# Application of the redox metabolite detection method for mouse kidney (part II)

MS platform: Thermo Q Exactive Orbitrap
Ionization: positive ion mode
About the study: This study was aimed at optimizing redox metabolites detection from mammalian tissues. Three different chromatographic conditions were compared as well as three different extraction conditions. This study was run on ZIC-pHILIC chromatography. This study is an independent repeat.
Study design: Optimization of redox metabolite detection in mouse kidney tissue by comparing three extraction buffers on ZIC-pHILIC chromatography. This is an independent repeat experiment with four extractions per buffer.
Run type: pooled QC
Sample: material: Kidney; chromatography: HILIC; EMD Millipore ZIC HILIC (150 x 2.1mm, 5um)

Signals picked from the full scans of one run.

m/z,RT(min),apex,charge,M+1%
421.321,11.89,4.7e4,-,-
250.086,11.89,4.6e4,-,-
278.269,11.89,4.3e4,-,-
310.168,11.89,3.7e4,-,-
180.159,11.89,3.4e4,-,-
499.205,11.89,3.3e4,-,-
206.067,11.89,3.1e4,-,-
149.060,11.89,2.9e4,-,-
223.096,11.89,2.9e4,-,-
100.039,11.89,2.8e4,-,-
621.444,11.93,1.3e5,-,-
74.098,11.93,5.2e4,-,-
218.974,11.93,4.1e4,-,-
262.897,11.93,3.9e4,-,-
199.930,11.93,3.0e4,-,-
101.060,11.93,3.0e4,-,-
709.935,11.96,1.9e5,-,-
444.031,11.96,1.4e5,-,-
828.090,11.96,9.8e4,-,-
611.184,11.96,4.9e4,-,-
182.190,11.96,3.8e4,-,-
220.177,11.96,3.6e4,-,-
466.014,11.96,3.4e4,-,-
137.060,11.96,3.3e4,-,-
417.238,11.96,3.2e4,-,-
363.914,11.96,3.0e4,-,-
186.185,11.96,2.9e4,-,-
709.648,12.00,7.6e4,-,-
180.086,12.00,7.1e4,-,-
578.120,12.00,4.0e4,-,-
612.057,12.00,3.7e4,-,-
194.154,12.00,3.7e4,-,-
253.179,12.00,3.2e4,-,-
710.078,12.04,2.3e5,-,-
710.221,12.04,2.1e5,-,-
709.791,12.04,1.9e5,-,-
556.138,12.04,1.4e5,-,-
162.112,12.04,1.4e5,-,-
132.077,12.04,1.3e5,-,-
493.350,12.04,4.3e4,-,-
